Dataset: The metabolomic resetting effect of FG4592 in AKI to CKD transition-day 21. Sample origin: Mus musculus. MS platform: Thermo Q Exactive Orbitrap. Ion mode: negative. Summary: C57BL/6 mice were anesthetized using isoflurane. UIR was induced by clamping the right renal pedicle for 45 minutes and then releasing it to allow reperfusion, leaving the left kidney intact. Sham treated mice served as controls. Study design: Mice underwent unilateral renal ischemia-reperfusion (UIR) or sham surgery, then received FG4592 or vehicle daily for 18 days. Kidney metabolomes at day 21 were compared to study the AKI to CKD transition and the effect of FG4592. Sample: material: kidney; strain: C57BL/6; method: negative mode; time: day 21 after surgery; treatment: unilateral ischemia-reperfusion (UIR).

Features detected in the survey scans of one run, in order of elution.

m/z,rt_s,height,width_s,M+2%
82.953,451,7.1e4,14,-
446.083,451,6.7e4,6,-
118.925,451,4.8e4,7,-
190.087,451,4.0e4,9,-
258.027,451,3.8e4,3,-
160.076,451,7.1e5,6,-
112.984,451,6.0e5,23,-
149.993,451,4.8e5,2,-
303.992,451,2.8e5,6,-
218.049,451,1.3e5,5,-
272.055,451,1.1e5,6,-
387.203,451,8.7e4,5,-
409.141,451,6.2e4,3,-
288.896,451,5.6e4,5,-
262.025,451,4.3e4,5,-
90.984,451,3.7e4,3,-
289.045,451,3.5e4,3,-
256.065,451,3.4e4,4,-
385.187,452,9.6e4,4,-
247.947,452,6.8e4,3,-
245.950,452,6.4e4,5,-
142.068,452,5.6e4,4,-
168.835,452,3.8e4,42,-
247.155,452,3.7e4,10,-
234.934,452,3.7e4,3,-
270.911,452,3.4e4,3,-
158.977,453,4.7e5,67,-
245.093,453,1.9e5,4,-
272.908,453,4.8e4,4,-
240.124,453,4.6e4,8,-
236.931,453,4.5e4,3,-
456.284,453,9.9e4,5,-
116.927,454,8.3e5,5,-
117.018,454,2.8e5,54,-
137.023,454,2.7e5,4,-
330.204,454,4.4e4,4,-
300.019,454,5.6e4,4,-
116.070,455,5.8e5,4,-
149.993,455,5.0e5,3,-
259.028,455,4.1e4,10,-
356.099,455,3.8e4,3,-
411.108,456,8.5e5,3,30
375.132,456,5.2e5,3,-
438.127,456,5.0e5,3,-
255.089,456,4.9e5,3,-
197.048,456,1.8e5,4,-
493.068,456,5.3e4,3,-
459.094,456,4.6e4,3,-
255.881,456,3.4e4,61,-
279.018,456,7.8e4,4,-
137.023,457,2.8e5,3,-
337.039,458,3.8e4,3,-
159.102,459,9.6e4,27,-
213.879,459,6.3e4,56,-
210.931,459,5.2e4,76,-
172.039,459,3.9e5,4,-
203.001,460,4.3e5,5,5
216.124,460,4.3e5,5,-
288.182,460,3.7e4,11,-
293.017,461,1.7e5,4,-
256.156,461,4.0e4,6,-
245.139,462,4.3e4,7,-
116.927,463,7.5e5,3,-
448.183,463,6.9e4,3,-
421.164,463,4.6e4,3,-
130.050,463,2.3e5,14,-
431.193,463,7.8e4,4,-
149.993,464,5.8e5,9,-
145.049,464,1.8e5,200,-
328.083,464,9.6e4,3,-
401.241,464,9.3e4,4,-
374.222,464,7.5e4,4,-
242.140,464,5.9e4,8,-
116.927,465,7.7e5,2,-
112.984,465,6.4e5,10,-
210.915,465,3.5e5,3,-
208.917,465,3.2e5,4,-
186.113,465,2.7e5,5,-
247.832,465,8.5e4,3,-
245.835,465,7.0e4,4,-
183.004,465,7.0e4,6,-
337.123,465,6.6e4,4,-
200.886,465,6.4e4,3,-
214.108,465,4.5e4,5,-
254.140,466,3.5e5,4,-
212.912,466,1.1e5,3,-
171.102,466,7.8e4,95,-
198.889,466,5.3e4,3,-
289.826,466,3.3e4,4,-
116.070,466,6.1e5,6,-
214.144,466,5.6e4,10,-
116.034,467,2.4e5,23,-
177.902,467,5.2e4,77,-
170.832,467,5.1e4,29,-
311.957,467,7.5e4,5,-
313.954,467,6.6e4,5,-
385.187,467,5.4e4,5,-
288.931,467,4.3e4,4,-
164.071,467,6.6e5,64,-
286.935,467,1.1e5,5,-
284.938,467,8.1e4,4,-
112.984,468,6.7e5,6,-
435.225,468,3.3e4,9,-
198.113,468,4.8e4,9,-
223.064,468,4.6e4,5,-
424.156,469,4.0e4,3,-
306.099,469,3.4e4,3,-
235.953,469,6.3e4,20,-
225.066,469,3.4e4,4,-
144.065,470,2.3e5,176,-
196.061,470,3.5e4,14,-
417.120,470,1.1e5,6,-
308.126,471,9.8e4,4,-
341.124,471,4.4e4,3,-
288.937,471,3.7e4,9,-
134.046,472,5.3e5,17,-
312.965,472,3.9e4,3,-
116.927,473,8.5e5,7,-
149.993,473,8.1e5,8,-
116.070,473,5.9e5,8,-
109.003,473,4.7e5,24,-
350.939,473,3.2e5,4,7
375.960,473,2.9e5,4,12
130.050,473,2.7e5,34,-
308.971,473,1.3e5,3,-
310.968,473,1.0e5,4,-
391.894,473,8.3e4,3,65
410.893,473,6.5e4,3,-
408.897,473,6.1e4,3,-
392.933,473,5.5e4,3,-
435.883,473,3.5e4,3,-
137.023,473,3.0e5,16,-
394.929,473,7.4e4,4,-
331.151,473,6.5e4,5,-
168.988,473,5.0e4,8,-
277.156,473,3.8e4,4,-
393.133,474,6.8e4,3,-
420.152,474,6.4e4,3,-
403.161,474,6.4e4,4,-
283.084,474,4.1e4,3,-
212.979,474,3.4e4,4,-
355.110,474,2.3e5,4,36
144.065,474,2.1e5,11,-
304.132,474,7.8e4,5,-
409.093,474,7.4e4,4,33
277.123,474,4.1e4,5,-
368.081,474,3.7e4,4,-
128.016,474,3.7e4,5,-
382.130,475,1.8e5,4,-
436.112,475,6.2e4,5,-
319.133,475,5.4e4,5,-
373.116,475,4.6e4,4,-
254.049,475,4.3e4,5,-
241.073,475,3.3e4,7,-
638.426,476,8.3e4,9,-
192.894,476,7.2e4,6,-
190.897,476,1.0e5,6,-
334.133,476,3.3e4,2,-
309.102,477,7.7e4,7,-
293.935,478,1.1e5,4,-
291.938,478,1.0e5,4,-
293.016,478,8.2e4,4,-
174.022,478,4.7e4,6,-
273.927,478,3.8e4,6,-
253.018,479,2.5e5,4,-
313.120,479,1.0e5,7,-
207.011,479,9.3e4,5,-
488.161,479,7.8e4,3,-
112.984,480,6.1e5,10,-
252.010,480,1.3e5,4,-
182.009,480,7.5e4,6,-
213.025,480,1.1e5,56,-
229.144,480,4.7e4,30,-
137.023,481,2.8e5,17,-
129.018,481,2.0e5,231,-
364.141,481,1.9e5,5,-
136.998,481,1.7e5,80,-
117.018,481,2.7e5,33,-
232.865,481,4.5e4,6,-
230.868,482,3.3e5,6,-
254.140,482,4.8e4,3,-
273.171,482,4.7e4,8,-
134.046,483,4.7e5,2,-
242.988,483,3.9e4,5,-
116.927,483,7.9e5,4,-
116.070,485,6.5e5,4,-
243.081,485,4.3e4,5,-
663.858,485,3.4e4,2,-
160.039,485,1.6e5,5,-
252.034,485,9.4e4,4,-
263.060,485,5.6e4,9,-
174.022,486,5.9e4,5,-
295.932,486,4.6e4,4,-
125.034,486,2.2e5,2,-
291.938,486,1.3e5,5,-
293.935,486,1.3e5,5,-
354.934,487,3.9e4,4,-
116.070,487,5.8e5,4,-
201.999,487,8.5e4,5,-
266.140,488,4.8e4,5,-
